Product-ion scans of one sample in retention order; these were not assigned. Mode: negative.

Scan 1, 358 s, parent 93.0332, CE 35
{"mzs": [93.0333,73.0102,74.9895,65.0133,65.0384,65.9973,66.0166,59.9851,80.9859,59.8895],
 "intensities": [100.00,4.29,2.90,1.91,1.80,1.21,0.72,0.62,0.58,0.56]}

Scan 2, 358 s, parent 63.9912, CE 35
{"mzs": [63.9914,63.9994,63.9612],
 "intensities": [100.00,18.25,1.60]}

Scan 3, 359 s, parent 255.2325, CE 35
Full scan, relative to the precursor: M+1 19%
{"mzs": [255.2328],
 "intensities": [100.00]}

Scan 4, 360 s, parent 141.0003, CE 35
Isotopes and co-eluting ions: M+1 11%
{"mzs": [141.0007,63.9612,74.9926,93.0335,114.0086,58.0803],
 "intensities": [100.00,96.77,84.16,23.30,19.19,13.38]}

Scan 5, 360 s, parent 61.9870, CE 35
{"mzs": [61.9871,61.9951],
 "intensities": [100.00,16.65]}

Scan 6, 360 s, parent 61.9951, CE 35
{"mzs": [61.9871,61.9951],
 "intensities": [100.00,16.65]}

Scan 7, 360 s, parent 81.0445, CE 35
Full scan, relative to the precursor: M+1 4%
{"mzs": [81.0446,65.0133,64.0180],
 "intensities": [100.00,18.51,5.36]}

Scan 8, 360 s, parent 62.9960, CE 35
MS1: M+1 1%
{"mzs": [62.9961],
 "intensities": [100.00]}

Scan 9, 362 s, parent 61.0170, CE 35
{"mzs": [60.9919],
 "intensities": [100.00]}

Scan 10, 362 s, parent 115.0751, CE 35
{"mzs": [115.0753,71.0126,71.0490,59.0127,73.0395,97.9300,53.9464],
 "intensities": [100.00,10.66,7.96,7.52,6.15,5.38,3.46]}

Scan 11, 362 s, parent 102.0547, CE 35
{"mzs": [102.0548,73.0282,61.9871,65.9682,55.9305,57.9838],
 "intensities": [100.00,77.39,27.98,5.51,5.16,5.04]}

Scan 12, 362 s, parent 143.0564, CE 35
{"mzs": [99.9244,98.0633,72.9116,93.0403,130.8712,78.9033,74.0856],
 "intensities": [100.00,54.68,44.78,44.30,42.39,40.48,39.89]}

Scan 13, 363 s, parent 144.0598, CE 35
{"mzs": [99.0666,99.9246,86.0631,65.9973,65.0133,83.0887,96.9841,51.9780,96.0351],
 "intensities": [100.00,61.33,37.67,28.15,16.37,16.13,15.67,14.86,12.27]}

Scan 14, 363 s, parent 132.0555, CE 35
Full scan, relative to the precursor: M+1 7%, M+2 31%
{"mzs": [91.0289,132.0557,67.0290,105.0446,81.0445,93.0000,77.0133,65.0132,79.0253,79.0279,62.9129,111.9708],
 "intensities": [100.00,74.80,61.67,29.88,23.36,19.07,17.11,11.04,8.24,8.23,7.91,7.18]}

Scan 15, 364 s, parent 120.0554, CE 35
{"mzs": [120.0555,65.9973,79.0289,65.0132,112.0190,112.9195,65.0104],
 "intensities": [100.00,3.24,3.22,2.81,2.56,2.38,2.36]}

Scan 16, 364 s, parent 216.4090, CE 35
{"mzs": [176.0322,144.0083,94.0286,66.9649,68.9691,68.9642,150.1192,67.9613,92.0494,148.1123,110.0601,146.0967,65.9571,116.0482,82.9119,116.9336,92.8948],
 "intensities": [100.00,94.35,71.05,26.75,23.53,18.21,17.03,15.54,15.37,14.73,14.05,12.88,12.18,9.59,8.94,8.85,8.45]}

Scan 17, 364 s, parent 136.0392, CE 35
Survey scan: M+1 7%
{"mzs": [136.0393,92.0494,63.9613,80.0493,72.9569],
 "intensities": [100.00,76.22,31.62,25.00,21.61]}

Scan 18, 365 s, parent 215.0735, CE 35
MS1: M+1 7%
{"mzs": [215.0735,66.9648,149.1154,65.9570,147.0998,143.9997,144.0077,93.0526,142.9963,139.0419,159.0104,138.0383,92.0492,158.0073,171.0192,171.1017,176.0324,64.9689],
 "intensities": [100.00,22.14,12.30,9.93,8.64,5.66,4.40,3.55,3.41,2.47,2.44,2.34,2.23,1.42,1.14,1.01,0.77,0.75]}

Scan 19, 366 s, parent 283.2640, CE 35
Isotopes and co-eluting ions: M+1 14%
{"mzs": [283.2643],
 "intensities": [100.00]}

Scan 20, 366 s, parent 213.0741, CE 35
{"mzs": [213.0780,64.9690,149.1155,63.9612,147.0999,142.0042,141.0006,93.0527,136.0428,92.0494,157.0154,137.0465,65.9684,156.0115,148.1122,146.0968,66.9648,91.9800],
 "intensities": [100.00,20.64,11.58,9.19,7.30,4.17,3.93,3.27,2.89,2.65,2.16,1.44,1.41,1.35,1.16,0.99,0.81,0.59]}

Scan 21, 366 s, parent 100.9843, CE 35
{"mzs": [56.9945,60.9919,58.0286],
 "intensities": [100.00,52.00,11.09]}

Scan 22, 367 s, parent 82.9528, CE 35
{"mzs": [82.9529,66.9580],
 "intensities": [100.00,5.51]}

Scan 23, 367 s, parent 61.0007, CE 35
{"mzs": [60.9919],
 "intensities": [100.00]}

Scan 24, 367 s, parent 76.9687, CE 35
{"mzs": [76.9688,59.9660,59.9841],
 "intensities": [100.00,3.17,1.81]}

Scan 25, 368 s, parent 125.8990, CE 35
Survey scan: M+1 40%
{"mzs": [125.8987,123.6385,68.2909,88.7756,118.3563,78.9379,66.7180,68.5117,56.7150,108.7058,71.8282,90.9121],
 "intensities": [100.00,3.20,3.02,3.02,2.95,2.86,2.84,2.76,2.71,2.70,2.66,2.60]}

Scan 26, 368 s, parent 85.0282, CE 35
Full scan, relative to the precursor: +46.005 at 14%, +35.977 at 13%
{"mzs": [85.0282,68.9550,61.0191],
 "intensities": [100.00,63.11,6.37]}

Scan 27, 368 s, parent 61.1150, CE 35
{"mzs": [60.9918],
 "intensities": [100.00]}

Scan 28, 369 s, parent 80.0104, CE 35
{"mzs": [75.6381,72.3515,66.3636,56.1547,57.4502],
 "intensities": [100.00,85.99,82.85,77.70,77.09]}

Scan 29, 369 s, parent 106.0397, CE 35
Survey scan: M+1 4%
{"mzs": [106.0398,65.0133,64.0180,59.9953,73.1065],
 "intensities": [100.00,15.21,11.26,3.65,1.02]}

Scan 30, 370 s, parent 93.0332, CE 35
{"mzs": [93.0333,73.0102,74.9895,65.0133,65.0384,65.9974,82.9053,79.1113],
 "intensities": [100.00,3.23,1.95,1.69,1.52,0.83,0.69,0.65]}

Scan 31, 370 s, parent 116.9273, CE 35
{"mzs": [116.9274,99.9246,73.0283,90.0088,71.0490],
 "intensities": [100.00,18.30,1.72,1.21,0.88]}

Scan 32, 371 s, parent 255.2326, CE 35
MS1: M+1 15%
{"mzs": [255.2328],
 "intensities": [100.00]}

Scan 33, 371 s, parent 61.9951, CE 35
{"mzs": [61.9871,61.9952,60.9919],
 "intensities": [100.00,25.05,0.51]}

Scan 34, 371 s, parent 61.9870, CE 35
{"mzs": [61.9871,61.9951],
 "intensities": [100.00,23.97]}

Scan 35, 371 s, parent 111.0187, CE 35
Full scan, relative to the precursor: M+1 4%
{"mzs": [111.0188,60.2429,72.5766,85.4420,71.1651,59.2478,72.6124,91.2916,74.2914,59.6764,79.4338],
 "intensities": [100.00,1.60,1.57,1.56,1.55,1.50,1.49,1.47,1.42,1.42,1.36]}

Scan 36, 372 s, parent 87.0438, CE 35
{"mzs": [87.0439,52.0381,64.0247,79.0950,65.9750],
 "intensities": [100.00,3.68,3.26,3.11,2.89]}

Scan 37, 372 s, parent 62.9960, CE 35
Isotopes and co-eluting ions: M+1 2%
{"mzs": [62.9961],
 "intensities": [100.00]}

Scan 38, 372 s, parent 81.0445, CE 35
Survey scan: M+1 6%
{"mzs": [81.0445,65.0133,64.0181],
 "intensities": [100.00,17.98,5.15]}

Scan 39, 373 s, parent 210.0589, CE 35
{"mzs": [210.0589,141.0005,156.0115,64.9691,63.9612,92.0493,183.0666,51.0644,91.0412],
 "intensities": [100.00,70.70,62.45,16.72,13.83,6.15,2.52,1.66,1.60]}

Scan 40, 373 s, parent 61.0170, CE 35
{"mzs": [60.9918],
 "intensities": [100.00]}

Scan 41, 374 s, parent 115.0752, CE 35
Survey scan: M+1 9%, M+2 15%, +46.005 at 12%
{"mzs": [115.0753,59.0126,71.0126,73.0396,71.0490,97.9301,72.9474,55.9955],
 "intensities": [100.00,14.27,9.63,7.69,6.33,4.94,3.74,3.21]}

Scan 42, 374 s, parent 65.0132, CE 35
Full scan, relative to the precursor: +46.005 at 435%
{"mzs": [65.0133,56.0198],
 "intensities": [100.00,0.82]}

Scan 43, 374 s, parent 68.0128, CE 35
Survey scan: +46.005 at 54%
{"mzs": [68.0129,50.0024,65.9973,58.6563,50.2534],
 "intensities": [100.00,40.55,3.68,2.07,1.87]}

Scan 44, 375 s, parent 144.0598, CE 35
{"mzs": [99.0665,99.9246,86.0631,71.0442,90.0055,129.0266,129.0207,67.0958,65.0133,127.1275],
 "intensities": [100.00,63.57,28.98,25.42,16.99,16.91,16.37,15.23,14.92,14.69]}

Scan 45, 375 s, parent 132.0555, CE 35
{"mzs": [91.0289,132.0557,67.0289,105.0446,65.0132,81.0446,77.0132,93.0001,128.8806,85.9382,112.0159,88.8706],
 "intensities": [100.00,97.80,73.10,33.94,22.81,19.29,16.85,9.36,8.62,8.56,8.45,8.06]}

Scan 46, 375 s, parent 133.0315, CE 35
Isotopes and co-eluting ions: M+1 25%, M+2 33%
{"mzs": [93.0001,133.0315,65.0133,74.9895,106.0397,91.0289,86.9684,82.0319,92.0320,62.0801],
 "intensities": [100.00,56.10,31.49,25.25,20.23,11.85,8.25,8.06,7.81,7.48]}

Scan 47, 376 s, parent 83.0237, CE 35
{"mzs": [83.0238,66.9579],
 "intensities": [100.00,16.37]}

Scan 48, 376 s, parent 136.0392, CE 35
{"mzs": [92.0494,136.0396,118.0400,65.0133,65.9973,75.9889,93.0333,80.0497,122.1357,72.8789,74.9996],
 "intensities": [100.00,90.92,53.42,52.34,51.81,34.72,34.47,34.35,31.13,30.52,28.96]}

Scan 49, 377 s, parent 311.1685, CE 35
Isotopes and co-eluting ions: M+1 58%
{"mzs": [311.1686,183.0115,184.0191,188.9382,61.9871,204.9125,216.8671,191.1037,226.9145],
 "intensities": [100.00,17.10,3.45,3.19,3.02,1.75,1.24,1.19,1.16]}

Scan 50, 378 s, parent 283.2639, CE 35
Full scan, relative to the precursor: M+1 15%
{"mzs": [283.2641],
 "intensities": [100.00]}

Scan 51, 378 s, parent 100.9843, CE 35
{"mzs": [56.9946,60.9918,58.0285],
 "intensities": [100.00,54.92,12.31]}

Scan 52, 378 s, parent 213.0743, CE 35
{"mzs": [213.0779,64.9690,149.1155,63.9612,147.0998,142.0042,93.0527,141.0005,92.0493,136.0427,157.0150,137.0463,156.0115,65.9684,148.1122,146.0964,66.9648],
 "intensities": [100.00,22.03,12.72,10.18,7.91,4.42,3.72,3.37,2.96,2.86,2.30,1.79,1.55,1.39,1.17,1.06,0.84]}

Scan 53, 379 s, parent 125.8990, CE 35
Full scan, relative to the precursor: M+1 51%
{"mzs": [125.8987,109.0436,103.9511],
 "intensities": [100.00,2.56,2.37]}

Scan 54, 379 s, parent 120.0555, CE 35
{"mzs": [120.0556,79.9173,93.9434,65.9974,61.9872],
 "intensities": [100.00,7.31,5.76,5.71,5.54]}

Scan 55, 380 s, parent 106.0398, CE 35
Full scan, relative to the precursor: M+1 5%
{"mzs": [106.0398,65.0133,64.0180,59.9952,79.0289,51.9154,66.9850],
 "intensities": [100.00,16.71,10.38,3.39,0.90,0.71,0.67]}

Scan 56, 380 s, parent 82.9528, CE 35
{"mzs": [82.9529,66.9580],
 "intensities": [100.00,5.09]}

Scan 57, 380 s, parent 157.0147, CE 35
{"mzs": [157.0151,93.0527,90.9701,92.0493,130.0399,78.9721,79.9800,134.9719,79.9559,74.9925,65.0133,93.9588,113.0593,113.0960,115.0289,139.0749,81.9756,77.9641],
 "intensities": [100.00,57.81,15.25,11.26,6.11,5.37,5.15,2.19,1.90,1.85,1.53,1.35,1.32,1.17,1.09,0.97,0.94,0.90]}

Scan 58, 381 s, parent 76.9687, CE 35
{"mzs": [76.9688,59.9660,59.9840],
 "intensities": [100.00,2.63,2.04]}

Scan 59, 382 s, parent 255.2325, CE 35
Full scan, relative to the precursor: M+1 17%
{"mzs": [255.2327],
 "intensities": [100.00]}

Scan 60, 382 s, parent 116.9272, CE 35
{"mzs": [116.9273,99.9245,73.0281,71.0491,90.0083,87.0423,100.0422],
 "intensities": [100.00,19.96,1.95,1.19,1.12,0.62,0.59]}

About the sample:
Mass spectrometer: Q Exactive
Study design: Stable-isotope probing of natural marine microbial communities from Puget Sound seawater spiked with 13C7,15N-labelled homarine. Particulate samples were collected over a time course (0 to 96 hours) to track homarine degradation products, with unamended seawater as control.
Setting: Puget Sound seawater, 8 m depth, summer
Treatment: 13C7,15N-labelled homarine
Material: marine particulate matter on filter
Latitude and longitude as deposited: 48.15 N, 123.01 W
Time: 24 hours
Dose: 90 nM
Method: HILIC negative mode DDA
Dataset: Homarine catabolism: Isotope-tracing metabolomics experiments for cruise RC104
